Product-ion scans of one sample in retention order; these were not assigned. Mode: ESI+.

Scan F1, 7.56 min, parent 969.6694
- 133.0839 1
- 177.1130 1
- 948.6748 1
- 965.7214 2
- 966.7244 1
- 967.6638 1
- 969.6703 100

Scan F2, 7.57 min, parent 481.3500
- 87.0439 1
- 89.0630 1
- 99.1165 1
- 105.0648 1
- 133.0834 2
- 144.0802 1
- 149.1382 1
- 169.0865 1
- 171.1005 1
- 185.1327 1
- 188.1010 1
- 191.1719 1
- 207.1705 1
- 210.1173 1
- 225.1557 2
- 305.2560 1
- 310.3228 1
- 325.2767 1
- 326.3246 1
- 327.3116 1
- 409.3870 1
- 435.3687 1
- 436.3729 1
- 460.3949 1
- 465.3957 1
- 479.3456 2
- 479.4024 1
- 481.3510 100

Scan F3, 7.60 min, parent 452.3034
- 80.0552 2
- 83.0855 3
- 89.0565 3
- 90.0606 2
- 109.0976 2
- 117.0703 2
- 123.0736 2
- 136.0814 2
- 144.0753 3
- 196.1338 2
- 199.1128 3
- 203.1864 3
- 214.1558 2
- 245.2295 2
- 263.2431 2
- 271.1980 2
- 282.2812 6
- 283.2684 2
- 290.1068 2
- 307.1626 2
- 322.7383 2
- 342.3374 2
- 357.2993 2
- 433.3919 3
- 437.3466 2
- 449.3023 3
- 450.3022 3
- 452.3031 100

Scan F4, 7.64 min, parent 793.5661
- 184.0714 1
- 789.6141 1
- 790.6166 1
- 791.5386 1
- 793.5652 100

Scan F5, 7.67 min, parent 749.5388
- 89.0598 1
- 117.0681 1
- 133.0823 1
- 184.0747 1
- 253.1396 1
- 281.1796 1
- 297.2021 1
- 301.2263 1
- 384.9285 1
- 419.3367 1
- 445.2990 1
- 453.3824 1
- 729.4425 1
- 730.1249 1
- 730.4686 1
- 745.4922 1
- 745.5767 1
- 746.5011 1
- 746.5906 1
- 746.9886 1
- 747.4422 2
- 747.5166 2
- 749.5378 100

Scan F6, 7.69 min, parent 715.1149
- 85.0999 4
- 89.0592 5
- 133.0820 2
- 134.0885 3
- 147.1152 2
- 188.1035 3
- 210.1168 8
- 254.1423 4
- 279.8332 3
- 298.1637 5
- 314.2415 4
- 323.8379 5
- 331.1746 3
- 377.2097 3
- 399.2718 3
- 421.2336 3
- 685.4398 3
- 686.0991 3
- 692.7607 3
- 700.7465 3
- 707.4514 8
- 711.4942 4
- 712.4759 2
- 712.5209 2
- 713.1223 20
- 713.1945 4
- 713.4645 33
- 715.1140 100

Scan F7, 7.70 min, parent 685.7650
- 89.0586 6
- 133.0835 6
- 144.0776 1
- 166.0879 2
- 168.1025 1
- 177.1107 3
- 188.1029 2
- 210.1172 3
- 221.1416 2
- 232.1299 1
- 265.1620 1
- 331.1929 1
- 336.2658 2
- 358.2694 1
- 513.3785 2
- 677.1290 2
- 678.1051 3
- 678.4333 3
- 682.4555 3
- 683.4715 2
- 683.5305 2
- 683.7754 17
- 684.1086 16
- 685.7629 100

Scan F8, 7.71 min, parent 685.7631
- 89.0594 3
- 133.0863 5
- 144.0778 4
- 166.0881 6
- 177.1100 4
- 188.1014 4
- 221.1384 5
- 232.1285 3
- 243.1411 2
- 254.1417 3
- 276.1546 2
- 279.8141 2
- 314.2427 3
- 333.1863 2
- 336.2559 2
- 358.2648 3
- 594.0224 3
- 663.7571 2
- 671.1093 2
- 678.1014 3
- 678.7625 2
- 682.1285 2
- 683.5063 4
- 683.7754 27
- 684.1082 19
- 685.7622 100

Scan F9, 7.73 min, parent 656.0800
- 85.1026 1
- 89.0590 7
- 133.0827 5
- 144.0747 2
- 146.0898 1
- 166.0893 2
- 168.1082 1
- 177.1122 4
- 188.1035 2
- 210.1173 4
- 221.1366 2
- 232.1249 1
- 254.1468 3
- 265.1664 1
- 324.1844 1
- 358.2675 1
- 377.2159 1
- 380.2841 1
- 648.7487 2
- 649.0838 2
- 649.4377 1
- 653.1115 2
- 653.4113 2
- 653.4559 3
- 654.4242 8
- 656.0786 100

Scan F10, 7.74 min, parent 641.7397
- 89.0588 6
- 124.0809 1
- 133.0848 5
- 144.0773 1
- 166.0894 2
- 177.1114 4
- 188.1035 4
- 210.1159 1
- 221.1359 2
- 232.1287 3
- 254.1370 2
- 276.1547 2
- 314.2425 1
- 333.1891 1
- 377.2145 1
- 380.2839 1
- 469.3464 1
- 550.3141 1
- 613.3378 1
- 634.0725 2
- 634.4102 4
- 634.7441 1
- 638.4164 1
- 639.3941 2
- 639.7520 11
- 640.0855 10
- 641.7355 100

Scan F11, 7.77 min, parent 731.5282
- 133.0854 1
- 184.0728 1
- 612.3848 1
- 612.7308 1
- 728.5372 1
- 728.6009 1
- 729.4559 1
- 729.5320 1
- 731.5284 100

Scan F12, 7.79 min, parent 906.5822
- 89.0607 2
- 93.0689 1
- 133.0858 2
- 144.0788 1
- 166.0949 1
- 177.1097 1
- 199.1244 1
- 221.1390 1
- 265.1710 1
- 309.1772 1
- 311.2957 1
- 312.2976 1
- 333.1875 1
- 341.3417 1
- 645.4763 1
- 862.5312 1
- 873.5699 3
- 874.0707 2
- 875.0847 1
- 902.5943 1
- 903.5870 1
- 904.0992 10
- 904.5233 1
- 904.6033 12
- 906.5811 100

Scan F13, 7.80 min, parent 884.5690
- 89.0596 2
- 133.0848 1
- 144.0731 1
- 177.1122 1
- 265.1684 1
- 419.2214 1
- 657.3826 1
- 851.5660 1
- 852.0619 1
- 852.5724 1
- 853.0722 1
- 873.5761 1
- 880.6028 12
- 881.6091 5
- 882.0890 12
- 882.5948 13
- 884.5668 100

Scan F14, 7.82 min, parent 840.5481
- 89.0594 4
- 102.0677 1
- 117.0899 1
- 133.0847 3
- 175.0987 1
- 177.1112 2
- 178.1160 1
- 199.1232 1
- 221.1389 1
- 253.2909 1
- 265.1625 1
- 287.1794 1
- 309.1945 1
- 333.1870 1
- 341.3443 1
- 829.5602 1
- 830.5556 1
- 836.5800 6
- 837.5799 4
- 838.0642 12
- 838.5705 14
- 840.5421 100

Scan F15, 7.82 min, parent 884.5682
- 89.0592 2
- 133.0834 2
- 177.1109 2
- 596.3303 2
- 851.5619 3
- 852.0648 4
- 879.5963 5
- 880.6041 100
- 881.6092 45
- 882.0925 8
- 882.5986 22
- 884.5691 84

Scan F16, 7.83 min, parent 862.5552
- 85.0984 1
- 89.0581 2
- 99.1228 1
- 133.0844 4
- 177.1108 1
- 210.1134 1
- 221.1408 1
- 311.2943 3
- 312.2967 3
- 313.3047 1
- 377.2124 1
- 380.2819 1
- 421.2344 1
- 818.5247 1
- 829.5437 2
- 830.0529 2
- 830.5595 2
- 831.0482 1
- 840.5616 1
- 841.0484 1
- 852.0728 1
- 858.6243 2
- 859.5567 1
- 859.6096 1
- 860.0759 9
- 860.1856 1
- 860.5768 11
- 862.5555 100

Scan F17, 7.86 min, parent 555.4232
- 89.0601 2
- 133.0851 2
- 144.0766 1
- 166.0899 1
- 210.1145 1
- 396.3574 1
- 553.3497 35
- 553.6833 29
- 555.4240 100

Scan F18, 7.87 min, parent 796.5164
- 89.0587 3
- 133.0838 2
- 177.1110 2
- 377.2149 1
- 763.5090 1
- 764.0129 1
- 764.5134 1
- 785.5264 1
- 786.0337 1
- 792.5538 28
- 793.5552 16
- 794.0385 12
- 794.5434 13
- 796.5164 100

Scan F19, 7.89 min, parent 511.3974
- 80.0546 1
- 89.0584 5
- 102.0653 1
- 111.0709 1
- 113.1297 1
- 117.0926 1
- 124.0797 1
- 133.0845 3
- 144.0774 4
- 146.0963 1
- 149.0916 1
- 155.0957 1
- 166.0893 1
- 169.1956 1
- 177.1146 1
- 188.1026 1
- 195.1188 1
- 210.1156 1
- 221.1385 1
- 254.1404 1
- 289.1586 1
- 437.2403 1
- 508.9718 1
- 509.3239 23
- 509.3971 1
- 509.4886 1
- 509.6599 14
- 511.3972 100

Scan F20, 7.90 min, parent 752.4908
- 89.0599 2
- 117.0903 1
- 133.0851 3
- 177.1110 2
- 199.1235 1
- 221.1365 2
- 243.1515 1
- 265.1605 1
- 341.3410 1
- 719.4881 1
- 719.9884 1
- 741.4978 1
- 742.0009 1
- 748.5267 10
- 749.5295 6
- 750.0124 16
- 750.5151 13
- 752.4902 100

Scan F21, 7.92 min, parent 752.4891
- 89.0597 3
- 133.0851 4
- 144.0767 1
- 166.0892 1
- 177.1115 2
- 210.1143 1
- 221.1368 1
- 232.1318 1
- 254.1417 1
- 265.1643 1
- 320.1847 1
- 336.2564 1
- 377.2163 1
- 380.2851 1
- 380.7898 1
- 421.2397 1
- 719.4829 2
- 719.9882 3
- 720.4908 1
- 741.5001 2
- 742.0076 1
- 742.5076 1
- 745.4108 1
- 748.5264 5
- 749.5280 3
- 750.0108 12
- 750.5135 13
- 752.4897 100

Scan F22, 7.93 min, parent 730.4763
- 89.0602 1
- 117.0912 1
- 133.0846 2
- 144.0769 1
- 166.0893 1
- 177.1108 1
- 221.1399 1
- 276.1546 1
- 333.1856 1
- 341.3419 1
- 421.2411 1
- 697.4716 1
- 697.9717 2
- 698.4800 1
- 719.4830 1
- 719.9860 1
- 727.9980 12
- 728.5004 10
- 730.4769 100

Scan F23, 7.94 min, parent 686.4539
- 87.0432 1
- 89.0590 4
- 117.0897 1
- 133.0849 5
- 155.0981 1
- 177.1118 5
- 199.1252 3
- 221.1376 4
- 232.1294 1
- 243.1506 2
- 254.1414 1
- 265.1648 2
- 287.1773 1
- 309.1906 1
- 341.3418 1
- 385.3662 1
- 560.3383 1
- 675.4583 2
- 675.9622 2
- 676.4637 1
- 683.9721 14
- 684.4740 11
- 686.4503 100

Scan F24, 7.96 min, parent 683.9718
- 89.0597 20
- 133.0846 19
- 155.0995 4
- 166.0895 4
- 177.1123 13
- 188.1034 4
- 199.1241 3
- 221.1357 7
- 232.1289 5
- 243.1507 6
- 254.1437 4
- 265.1636 5
- 276.1529 4
- 311.2945 5
- 336.2552 4
- 341.3461 5
- 358.2693 4
- 380.2823 3
- 549.3184 3
- 653.4482 17
- 653.9468 8
- 654.4451 6
- 675.4627 10
- 675.9586 6
- 676.4630 9
- 681.4850 6
- 682.0004 5
- 683.9731 100

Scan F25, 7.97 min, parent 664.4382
- 89.0587 2
- 133.0851 3
- 155.0988 1
- 177.1113 3
- 199.1268 1
- 210.1164 1
- 221.1375 1
- 232.1304 1
- 243.1515 1
- 254.1435 1
- 265.1645 1
- 276.1568 1
- 341.3398 1
- 527.3031 1
- 631.4322 1
- 653.4465 3
- 653.9490 2
- 654.4493 1
- 661.4754 1
- 661.9594 13
- 662.4617 9
- 664.4374 100

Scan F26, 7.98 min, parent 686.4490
- 89.0598 5
- 133.0864 4
- 144.0766 1
- 166.0885 2
- 177.1120 2
- 188.1017 2
- 221.1361 1
- 232.1324 1
- 243.1546 1
- 254.1409 1
- 276.1500 1
- 320.1809 1
- 333.1901 1
- 358.2767 1
- 375.1942 1
- 385.3618 1
- 402.2962 1
- 642.4320 1
- 653.4460 2
- 653.9507 3
- 654.4476 1
- 657.3678 1
- 675.4592 1
- 675.9537 2
- 683.9717 9
- 684.4735 6
- 686.4504 100

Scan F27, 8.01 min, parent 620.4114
- 89.0591 2
- 133.0850 2
- 144.0764 1
- 155.0996 1
- 177.1111 2
- 188.1022 1
- 199.1256 1
- 210.1149 1
- 221.1388 1
- 232.1280 1
- 243.1505 1
- 254.1434 1
- 276.1558 1
- 331.9533 1
- 393.9692 1
- 455.9899 1
- 475.9914 1
- 477.9889 1
- 483.2793 1
- 540.0056 2
- 558.0219 1
- 609.4198 3
- 609.9204 2
- 610.4224 1
- 617.9333 8
- 618.4356 6
- 620.4118 100

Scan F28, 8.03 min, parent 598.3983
- 89.0594 2
- 133.0850 2
- 155.0983 1
- 166.0887 1
- 177.1113 2
- 188.1026 1
- 199.1256 1
- 210.1153 1
- 221.1373 1
- 232.1289 1
- 254.1423 1
- 276.1573 1
- 461.2641 1
- 587.4063 3
- 587.9080 2
- 588.4100 1
- 595.9203 5
- 596.4218 4
- 598.3978 100

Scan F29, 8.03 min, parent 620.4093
- 89.0602 3
- 133.0845 2
- 188.1025 1
- 227.9261 2
- 245.9369 2
- 247.9308 2
- 267.9411 2
- 269.9361 2
- 287.9474 2
- 289.9431 3
- 331.9525 3
- 351.9582 2
- 393.9706 3
- 411.9821 1
- 413.9792 2
- 455.9872 3
- 475.9926 3
- 477.9875 4
- 540.0069 9
- 541.0051 1
- 558.0174 3
- 587.4011 2
- 587.9034 2
- 609.4232 2
- 609.9218 2
- 617.9343 6
- 618.4358 5
- 620.4110 100

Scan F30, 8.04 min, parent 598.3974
- 89.0586 3
- 133.0847 2
- 144.0776 1
- 166.0896 1
- 177.1122 2
- 188.1039 1
- 210.1164 1
- 221.1380 1
- 232.1297 1
- 254.1399 1
- 276.1553 1
- 377.2140 1
- 439.2542 1
- 461.2619 1
- 565.3981 1
- 565.8990 1
- 587.4071 2
- 587.9094 2
- 588.4075 1
- 595.9224 4
- 596.4193 4
- 598.3978 100

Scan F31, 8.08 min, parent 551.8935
- 85.0995 11
- 89.0584 81
- 124.0807 11
- 133.0857 54
- 144.0769 25
- 155.0946 11
- 166.0878 10
- 177.1108 47
- 188.1030 21
- 210.1144 26
- 221.1368 15
- 232.1285 29
- 254.1423 18
- 276.1591 21
- 298.1709 16
- 311.2961 11
- 320.1823 14
- 336.2544 14
- 341.3408 14
- 358.7752 12
- 377.2166 13
- 417.2390 51
- 417.7402 33
- 521.3714 19
- 525.2879 15
- 543.3819 100
- 543.8825 87
- 551.8952 81

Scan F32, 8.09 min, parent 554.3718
- 89.0604 2
- 124.0817 1
- 133.0850 2
- 166.0883 1
- 177.1116 1
- 188.1024 2
- 199.1242 1
- 210.1163 1
- 221.1397 1
- 232.1281 1
- 254.1430 1
- 276.1549 1
- 314.2402 1
- 336.2599 1
- 341.3415 1
- 358.2764 1
- 377.2141 1
- 395.2278 1
- 417.2396 1
- 417.7412 1
- 521.3674 1
- 521.8696 1
- 525.2875 1
- 543.3787 2
- 543.8808 3
- 551.8952 2
- 552.3942 1
- 554.3713 100

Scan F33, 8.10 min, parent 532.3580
- 89.0590 2
- 133.0854 1
- 144.0773 1
- 155.0976 1
- 166.0891 1
- 177.1110 1
- 188.1027 2
- 210.1164 1
- 221.1361 1
- 232.1295 1
- 254.1389 1
- 395.2285 2
- 395.7285 1
- 521.3673 2
- 521.8718 2
- 525.2825 1
- 529.8809 1
- 530.3784 1
- 532.3584 100

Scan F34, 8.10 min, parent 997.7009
- 993.7455 2
- 994.7499 1
- 997.7008 100

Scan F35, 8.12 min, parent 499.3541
- 85.0994 23
- 89.0595 95
- 127.1436 12
- 133.0845 100
- 144.0775 34
- 166.0892 45
- 177.1121 25
- 188.1039 88
- 189.1098 12
- 199.0914 11
- 199.1295 13
- 210.1149 41
- 213.1520 20
- 232.1291 31
- 243.1521 11
- 254.1451 16
- 283.1707 13
- 310.3136 47
- 333.1889 25
- 352.2018 10
- 362.2153 13
- 371.3622 13
- 373.2153 26
- 373.7130 13
- 381.3448 16
- 419.2314 15
- 497.3768 14
- 497.4443 13

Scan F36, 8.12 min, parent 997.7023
- 89.0588 1
- 993.6816 1
- 993.7518 2
- 994.6820 1
- 994.7482 1
- 995.6799 1
- 997.6998 100

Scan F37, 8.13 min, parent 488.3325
- 89.0589 2
- 133.0850 2
- 155.1006 1
- 166.0884 1
- 177.1121 2
- 221.1380 1
- 351.2003 2
- 477.3423 1
- 488.3317 100

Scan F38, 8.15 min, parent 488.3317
- 89.0589 2
- 133.0836 2
- 144.0779 1
- 166.0915 1
- 177.1099 1
- 210.1145 1
- 232.1266 1
- 233.1165 3
- 235.1250 1
- 254.1465 1
- 351.2041 2
- 477.3324 1
- 477.8452 1
- 481.2686 1
- 485.3575 1
- 485.8571 1
- 486.3578 1
- 488.3314 100

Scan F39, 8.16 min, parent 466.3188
- 89.0597 3
- 97.0946 1
- 113.0764 1
- 124.0812 1
- 133.0840 3
- 137.0843 1
- 145.0614 1
- 155.0991 3
- 177.1127 2
- 179.1498 1
- 180.1388 5
- 181.1420 2
- 197.1664 2
- 198.1770 1
- 211.1827 1
- 213.1531 1
- 227.2033 1
- 232.1315 1
- 310.3117 7
- 311.3139 3
- 340.2070 1
- 347.2903 1
- 415.2477 1
- 463.3775 1
- 463.4250 4
- 464.3685 1
- 464.4326 3
- 466.3193 100

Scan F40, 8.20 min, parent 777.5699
- 773.6105 1
- 777.5701 100

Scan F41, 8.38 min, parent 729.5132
- 98.9752 2
- 121.0981 2
- 181.1127 2
- 201.1723 2
- 217.1017 5
- 259.1348 2
- 293.2163 2
- 295.2273 2
- 356.1795 2
- 367.2775 2
- 370.3154 2
- 401.2581 4
- 409.2199 2
- 413.2267 2
- 425.3825 3
- 437.2565 3
- 491.3225 2
- 503.3321 3
- 538.4124 2
- 569.5103 2
- 669.4821 2
- 675.8309 2
- 725.4896 4
- 725.5587 2
- 726.5397 8
- 727.5234 8
- 727.9707 3
- 729.5087 100

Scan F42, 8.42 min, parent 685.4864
- 156.1058 2
- 184.0839 2
- 207.0315 2
- 223.0595 7
- 224.0655 4
- 227.1255 2
- 281.0486 3
- 297.0853 3
- 298.0834 2
- 299.0593 3
- 326.1260 2
- 355.0659 6
- 356.0682 2
- 359.0323 5
- 371.0924 4
- 373.1014 2
- 374.1019 2
- 386.2212 2
- 403.2237 2
- 429.0848 3
- 430.0894 2
- 445.1173 8
- 447.1194 2
- 485.3052 4
- 682.5429 3
- 683.4330 3
- 683.4924 6
- 685.4858 100

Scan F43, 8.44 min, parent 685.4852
- 108.0864 2
- 223.0614 7
- 255.2307 2
- 270.2150 2
- 291.1497 2
- 309.0039 2
- 341.0212 2
- 355.0677 5
- 355.1031 2
- 357.0685 4
- 359.0300 6
- 371.1050 5
- 372.0845 2
- 373.1041 3
- 381.1121 2
- 429.0863 2
- 430.4682 2
- 431.0921 3
- 445.1256 3
- 447.1156 3
- 497.3968 3
- 568.3271 2
- 682.4334 2
- 682.5268 6
- 682.6083 4
- 683.4518 5
- 683.5125 7
- 685.4874 100

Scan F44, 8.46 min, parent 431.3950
- 79.0528 3
- 81.0677 3
- 95.0824 5
- 109.1000 4
- 111.1146 3
- 119.0847 4
- 147.1150 3
- 157.1025 5
- 159.1155 5
- 162.1042 3
- 173.1297 5
- 175.1091 8
- 177.1268 3
- 185.1284 3
- 187.1499 4
- 199.1503 4
- 211.1510 3
- 227.1696 3
- 241.1892 4
- 262.2591 3
- 310.3021 3
- 393.3525 4
- 395.3660 13
- 411.3690 6
- 413.3805 7
- 414.3860 4
- 429.3182 11
- 429.3711 100

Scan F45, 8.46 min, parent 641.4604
- 85.0610 1
- 108.0837 1
- 116.1124 2
- 137.1027 2
- 163.1119 2
- 175.1346 1
- 177.1133 3
- 209.0771 2
- 217.1076 2
- 217.1612 2
- 283.1635 2
- 291.2132 1
- 313.2731 1
- 368.3323 3
- 369.2640 2
- 383.2721 1
- 387.1054 1
- 391.2771 2
- 423.3654 2
- 438.1484 1
- 463.2574 2
- 598.4398 2
- 606.4557 2
- 638.4290 3
- 638.5450 2
- 639.4262 4
- 639.5090 3
- 641.4606 100

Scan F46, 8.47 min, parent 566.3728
- 86.1055 7
- 111.0801 6
- 113.0607 8
- 117.0867 10
- 119.0658 5
- 130.0968 6
- 134.0415 6
- 145.1307 8
- 163.1132 8
- 163.1363 6
- 173.0769 6
- 227.1768 7
- 227.2015 9
- 231.1217 6
- 278.2826 8
- 280.2704 7
- 281.1797 6
- 283.2254 6
- 315.1914 7
- 321.1672 6
- 330.2283 6
- 441.2808 6
- 467.3693 6
- 560.3425 6
- 563.4117 8
- 564.4581 12
- 564.5154 6
- 566.3654 100

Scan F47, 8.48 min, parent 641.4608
- 85.1018 2
- 95.0855 2
- 172.1210 2
- 175.1329 2
- 192.1414 1
- 204.1591 1
- 233.1783 2
- 252.1041 1
- 311.2967 1
- 343.2072 1
- 353.2375 2
- 368.3295 2
- 387.2317 2
- 388.2324 1
- 401.2255 2
- 411.3222 1
- 423.3614 1
- 433.7943 2
- 447.3069 2
- 623.5117 2
- 638.4340 3
- 638.5197 2
- 638.5958 2
- 639.4067 2
- 639.4438 4
- 639.5059 3
- 639.9238 3
- 641.4583 100

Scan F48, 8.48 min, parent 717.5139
- 99.0786 5
- 137.0969 3
- 161.1344 4
- 166.0958 4
- 205.1593 4
- 223.1237 4
- 225.1273 4
- 227.1147 3
- 259.1534 4
- 287.2827 3
- 385.1376 4
- 433.2298 5
- 455.1973 4
- 458.2639 3
- 505.3408 3
- 535.4333 3
- 553.3918 3
- 569.4356 4
- 574.4044 4
- 592.3589 3
- 604.3174 5
- 700.5198 4
- 714.4786 4
- 714.5419 7
- 715.3948 8
- 715.4565 7
- 715.5335 25
- 717.5114 100

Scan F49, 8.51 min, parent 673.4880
- 81.0710 4
- 85.1037 5
- 98.1034 5
- 157.1246 5
- 161.1328 6
- 175.1327 5
- 177.1159 6
- 197.1173 6
- 227.1286 7
- 319.1866 5
- 367.4436 5
- 373.2583 11
- 374.2040 5
- 387.2369 7
- 407.3404 5
- 415.2099 7
- 417.2143 9
- 423.3713 6
- 449.3453 5
- 453.2294 5
- 511.3764 6
- 653.4910 11
- 670.4628 7
- 670.5105 21
- 670.9507 5
- 671.4564 23
- 671.5382 9
- 673.4880 100

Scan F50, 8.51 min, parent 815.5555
- 99.0757 4
- 117.0921 6
- 135.0792 4
- 184.0721 4
- 233.1773 5
- 247.2051 6
- 303.1197 4
- 311.3034 4
- 378.2718 4
- 397.2563 4
- 446.2702 4
- 447.3384 6
- 456.3279 4
- 527.3713 4
- 573.4139 4
- 575.3506 4
- 603.3967 5
- 735.9892 4
- 756.4492 4
- 782.1447 5
- 796.3680 4
- 797.5887 4
- 811.5532 11
- 812.5390 10
- 812.5840 9
- 813.0905 17
- 813.5743 25
- 815.5626 100

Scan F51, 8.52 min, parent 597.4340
- 89.0587 2
- 133.9829 2
- 170.1160 4
- 220.1415 2
- 227.1985 2
- 231.2066 2
- 237.0816 2
- 251.1587 2
- 260.2353 2
- 267.2783 2
- 280.2589 3
- 282.2743 3
- 296.2581 3
- 307.2623 2
- 317.1717 4
- 326.3084 2
- 342.2954 2
- 343.3269 3
- 410.8171 2
- 427.2899 2
- 560.5065 4
- 579.5445 3
- 594.4257 3
- 595.4221 3
- 595.4575 8
- 595.5294 4
- 595.5573 5
- 597.4316 100
